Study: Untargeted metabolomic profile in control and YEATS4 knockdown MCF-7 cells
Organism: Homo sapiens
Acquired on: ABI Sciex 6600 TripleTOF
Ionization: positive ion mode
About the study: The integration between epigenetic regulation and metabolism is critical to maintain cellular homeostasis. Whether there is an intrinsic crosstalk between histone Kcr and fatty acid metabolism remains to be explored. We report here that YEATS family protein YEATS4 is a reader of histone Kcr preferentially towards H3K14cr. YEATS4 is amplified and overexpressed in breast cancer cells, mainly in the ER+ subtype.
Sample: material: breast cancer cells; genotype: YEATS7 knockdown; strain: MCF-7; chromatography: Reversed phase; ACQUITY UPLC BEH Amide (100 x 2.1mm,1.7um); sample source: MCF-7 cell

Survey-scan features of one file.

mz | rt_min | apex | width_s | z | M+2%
72.084 | 4.67 | 3.7e5 | 4 | 1 | -
118.090 | 4.67 | 2.1e5 | 4 | - | -
285.087 | 4.67 | 6.1e4 | 3 | - | -
130.054 | 4.67 | 3.6e4 | 3 | - | -
241.089 | 4.68 | 6.0e4 | 3 | - | -
219.105 | 4.68 | 3.6e4 | 3 | - | -
228.106 | 4.69 | 3.2e4 | 2 | - | -
229.163 | 4.71 | 7.0e4 | 4 | - | -
241.163 | 4.75 | 1.2e5 | 5 | 1 | -
204.131 | 4.76 | 4.9e6 | 5 | 1 | 1
145.054 | 4.76 | 6.6e4 | 5 | 1 | -
407.256 | 4.76 | 3.5e4 | 3 | 1 | 4
85.030 | 4.76 | 3.1e4 | 5 | - | -
144.107 | 4.76 | 1.5e4 | 5 | - | -
262.174 | 4.78 | 5.3e4 | 4 | 1 | -
188.080 | 4.81 | 8.4e4 | 8 | 1 | 5
309.150 | 4.82 | 6.8e4 | 8 | 1 | 8
116.075 | 4.85 | 1.1e6 | 8 | 1 | -
70.067 | 4.85 | 6.2e5 | 8 | 1 | -
384.160 | 4.85 | 4.2e4 | 3 | 1 | -
214.047 | 4.85 | 2.9e4 | 5 | - | -
269.090 | 4.86 | 4.0e4 | 4 | 1 | -
189.093 | 4.89 | 3.0e4 | 3 | - | -
130.054 | 4.89 | 1.4e4 | 3 | - | -
120.105 | 4.93 | 2.2e4 | 12 | 1 | -
198.095 | 4.93 | 1.4e4 | 3 | - | -
248.158 | 5.00 | 2.5e4 | 3 | 1 | -
314.800 | 5.03 | 3.3e4 | 9 | - | -
232.850 | 5.05 | 1.6e4 | 9 | - | -
412.780 | 5.05 | 1.5e4 | 7 | 1 | -
176.882 | 5.06 | 5.4e5 | 7 | 1 | 20
136.944 | 5.06 | 1.5e5 | 4 | 1 | 13
234.926 | 5.06 | 1.3e5 | 3 | 1 | 19
332.906 | 5.06 | 4.7e4 | 3 | 1 | 32
290.894 | 5.06 | 4.0e4 | 4 | - | -
192.913 | 5.06 | 2.8e4 | 4 | - | -
372.843 | 5.06 | 2.6e4 | 4 | 1 | -
330.832 | 5.06 | 2.6e4 | 6 | 1 | -
470.823 | 5.06 | 2.0e4 | 4 | 1 | -
568.805 | 5.06 | 1.5e4 | 3 | 1 | -
94.932 | 5.07 | 3.3e4 | 9 | - | -
693.301 | 5.07 | 3.1e4 | 3 | 1 | 17
655.343 | 5.08 | 1.5e4 | 3 | 1 | 13
617.387 | 5.09 | 1.4e4 | 4 | 1 | 7
124.091 | 5.16 | 1.9e4 | 7 | 1 | -
516.336 | 5.17 | 2.8e4 | 3 | 1 | 4
161.098 | 5.17 | 2.7e4 | 4 | 1 | -
117.069 | 5.19 | 2.9e4 | 4 | - | -
116.074 | 5.20 | 6.0e4 | 15 | - | -
70.067 | 5.20 | 3.2e4 | 15 | 1 | -
120.105 | 5.21 | 2.1e4 | 20 | 1 | -
72.083 | 5.25 | 1.5e4 | 14 | 1 | -
131.122 | 5.26 | 4.3e4 | 6 | 1 | -
114.095 | 5.26 | 3.9e4 | 6 | 1 | -
417.263 | 5.30 | 2.3e5 | 4 | 1 | 2
187.115 | 5.30 | 5.8e4 | 4 | - | -
170.124 | 5.34 | 3.6e4 | 3 | 1 | -
110.030 | 5.36 | 2.2e4 | 3 | - | -
86.062 | 5.38 | 1.8e4 | 3 | - | -
351.082 | 5.39 | 3.8e4 | 4 | 1 | 8
203.146 | 5.40 | 6.0e4 | 4 | 1 | -
90.058 | 5.42 | 1.7e5 | 6 | 1 | -
170.038 | 5.43 | 2.5e4 | 6 | 1 | 11
247.067 | 5.44 | 8.9e4 | 2 | 1 | -
263.156 | 5.44 | 8.0e4 | 4 | 1 | -
114.069 | 5.44 | 3.0e4 | 5 | - | -
173.027 | 5.44 | 1.6e4 | 2 | - | -
132.081 | 5.45 | 3.5e6 | 4 | 1 | -
154.064 | 5.45 | 1.7e4 | 4 | 1 | -
120.070 | 5.49 | 4.2e5 | 3 | 1 | -
74.062 | 5.49 | 2.1e5 | 3 | 1 | -
102.058 | 5.49 | 1.4e5 | 3 | - | -
247.149 | 5.49 | 2.8e4 | 2 | - | -
351.081 | 5.49 | 2.1e4 | 3 | - | -
173.098 | 5.49 | 1.7e4 | 3 | - | -
188.110 | 5.50 | 4.7e4 | 4 | - | -
305.082 | 5.51 | 7.5e4 | 3 | - | -
327.065 | 5.51 | 1.7e4 | 2 | - | -
162.119 | 5.53 | 8.1e5 | 3 | 1 | -
164.036 | 5.53 | 2.6e5 | 3 | 1 | -
352.012 | 5.53 | 3.1e4 | 7 | - | -
268.024 | 5.53 | 2.3e4 | 3 | - | -
328.049 | 5.54 | 6.3e4 | 6 | 1 | -
134.023 | 5.54 | 3.1e4 | 8 | - | -
184.101 | 5.56 | 1.1e5 | 4 | 1 | -
125.025 | 5.56 | 1.4e4 | 5 | - | -
298.037 | 5.57 | 3.9e4 | 6 | 1 | -
269.010 | 5.58 | 1.8e6 | 4 | 1 | 1
187.002 | 5.58 | 8.8e5 | 5 | 1 | 1
433.023 | 5.58 | 4.3e5 | 4 | 1 | 2
515.030 | 5.58 | 4.3e5 | 4 | 1 | 2
292.972 | 5.58 | 3.5e5 | 6 | 1 | 1
538.992 | 5.58 | 2.8e5 | 4 | 1 | -
620.999 | 5.58 | 2.3e5 | 4 | 1 | -
456.985 | 5.58 | 2.2e5 | 5 | 1 | -
597.036 | 5.58 | 2.1e5 | 4 | 1 | 4
104.995 | 5.58 | 1.9e5 | 7 | 1 | -
703.006 | 5.58 | 1.7e5 | 4 | 1 | -
374.979 | 5.58 | 1.7e5 | 6 | 1 | -
679.042 | 5.58 | 1.5e5 | 3 | 1 | 4
351.016 | 5.58 | 1.3e5 | 4 | - | -
785.012 | 5.58 | 1.2e5 | 4 | 1 | -
644.962 | 5.58 | 8.4e4 | 5 | 1 | -
726.968 | 5.58 | 8.3e4 | 4 | 1 | -
867.018 | 5.58 | 8.0e4 | 4 | 1 | 7
761.049 | 5.58 | 7.7e4 | 3 | 1 | 7
808.975 | 5.58 | 7.3e4 | 4 | 1 | -
562.954 | 5.58 | 7.0e4 | 5 | 1 | -
843.057 | 5.58 | 6.3e4 | 3 | 1 | 7
949.026 | 5.58 | 5.4e4 | 4 | 1 | 15
890.980 | 5.58 | 4.6e4 | 4 | 1 | -
972.989 | 5.58 | 3.8e4 | 4 | 1 | -
925.063 | 5.58 | 3.3e4 | 3 | 1 | -
578.985 | 5.58 | 3.0e4 | 5 | - | -
568.015 | 5.58 | 3.0e4 | 4 | 1 | -
579.994 | 5.58 | 2.9e4 | 4 | 2 | -
832.936 | 5.58 | 2.8e4 | 5 | 1 | -
1031.031 | 5.58 | 2.7e4 | 3 | 1 | -
591.976 | 5.58 | 2.7e4 | 4 | 1 | -
550.973 | 5.58 | 2.6e4 | 4 | 2 | -
673.983 | 5.58 | 2.6e4 | 4 | 1 | -
509.970 | 5.58 | 2.6e4 | 4 | 1 | -
704.004 | 5.58 | 2.5e4 | 7 | - | -
632.979 | 5.58 | 2.5e4 | 4 | - | -
1007.069 | 5.58 | 2.3e4 | 3 | 1 | -
755.991 | 5.58 | 2.2e4 | 4 | 1 | -
1054.993 | 5.58 | 2.2e4 | 3 | 1 | -
750.929 | 5.58 | 2.2e4 | 5 | 1 | -
650.023 | 5.58 | 2.2e4 | 4 | 1 | -
662.001 | 5.58 | 2.2e4 | 4 | 2 | -
714.985 | 5.58 | 2.0e4 | 4 | 1 | -
603.958 | 5.58 | 1.9e4 | 4 | - | -
685.962 | 5.58 | 1.8e4 | 4 | - | -
521.950 | 5.58 | 1.7e4 | 5 | 1 | -
744.007 | 5.58 | 1.6e4 | 3 | 2 | -
767.969 | 5.58 | 1.6e4 | 4 | 2 | -
574.068 | 5.58 | 1.6e4 | 5 | 1 | -
544.056 | 5.58 | 1.5e4 | 4 | - | -
609.016 | 5.58 | 1.5e4 | 3 | 2 | -
660.992 | 5.58 | 1.5e4 | 5 | - | -
914.943 | 5.58 | 1.4e4 | 5 | 1 | -
837.999 | 5.58 | 1.4e4 | 4 | 1 | -
226.997 | 5.59 | 1.5e5 | 7 | 1 | 1
144.989 | 5.59 | 5.6e4 | 7 | - | -
480.947 | 5.59 | 5.4e4 | 7 | 1 | -
496.979 | 5.59 | 3.9e4 | 7 | 1 | 7
668.922 | 5.59 | 2.0e4 | 7 | 1 | -
540.971 | 5.59 | 1.6e4 | 7 | 1 | -
332.965 | 5.60 | 5.5e4 | 7 | 1 | -
398.940 | 5.60 | 5.5e4 | 7 | 1 | -
414.972 | 5.60 | 2.9e4 | 7 | 1 | -
586.915 | 5.60 | 1.7e4 | 7 | 1 | -
335.109 | 5.60 | 1.7e4 | 4 | 1 | -
458.963 | 5.60 | 1.6e4 | 7 | - | -
128.958 | 5.62 | 5.3e5 | 9 | 1 | 1
250.959 | 5.62 | 6.5e4 | 8 | 1 | -
316.933 | 5.62 | 4.7e4 | 8 | 1 | -
274.921 | 5.63 | 1.9e4 | 4 | - | -
234.926 | 5.64 | 3.4e4 | 5 | - | -
284.021 | 5.64 | 1.7e4 | 3 | - | -
120.007 | 5.65 | 3.2e4 | 3 | - | -
307.983 | 5.65 | 1.8e4 | 3 | - | -
265.970 | 5.65 | 1.6e4 | 4 | - | -
242.007 | 5.65 | 1.4e4 | 3 | - | -
162.118 | 5.67 | 4.0e5 | 9 | 1 | -
639.769 | 5.67 | 2.1e4 | 3 | 2 | -
628.778 | 5.67 | 1.5e4 | 4 | 2 | -
634.358 | 5.68 | 4.9e4 | 5 | 1 | 6
122.076 | 5.69 | 9.4e4 | 10 | - | -
265.122 | 5.71 | 2.4e5 | 10 | 1 | 3
144.053 | 5.71 | 4.2e4 | 10 | 1 | -
156.082 | 5.71 | 1.6e4 | 8 | - | -
132.081 | 5.73 | 1.6e4 | 9 | 1 | -
244.139 | 5.76 | 2.0e4 | 4 | - | -
170.099 | 5.77 | 7.9e4 | 7 | - | -
148.048 | 5.77 | 5.1e4 | 4 | - | -
124.091 | 5.77 | 4.6e4 | 22 | 1 | -
129.070 | 5.77 | 2.3e4 | 7 | - | -
120.069 | 5.77 | 2.1e4 | 8 | 1 | -
949.385 | 5.77 | 1.9e4 | 3 | - | -
74.062 | 5.77 | 1.5e4 | 7 | - | -
219.141 | 5.78 | 1.4e4 | 3 | - | -
191.047 | 5.81 | 8.7e4 | 5 | - | -
527.165 | 5.81 | 5.9e4 | 4 | 1 | 3
359.107 | 5.81 | 3.9e4 | 5 | 1 | -
229.164 | 5.81 | 3.7e4 | 5 | - | -
695.223 | 5.81 | 3.5e4 | 4 | - | -
130.055 | 5.82 | 1.6e6 | 4 | 1 | -
147.081 | 5.82 | 7.9e5 | 4 | 1 | -
169.065 | 5.82 | 1.6e5 | 4 | - | -
151.053 | 5.82 | 7.1e4 | 5 | - | -
152.037 | 5.82 | 4.8e4 | 5 | 1 | -
863.281 | 5.82 | 2.0e4 | 4 | 1 | -
101.074 | 5.82 | 2.0e4 | 4 | - | -
84.047 | 5.83 | 4.6e5 | 4 | 1 | -
331.106 | 5.83 | 1.5e4 | 4 | - | -
110.112 | 5.87 | 3.9e4 | 3 | 1 | -
93.084 | 5.87 | 2.3e4 | 3 | 1 | -
92.100 | 5.87 | 1.4e4 | 3 | - | -
106.053 | 5.88 | 1.9e4 | 5 | 1 | -
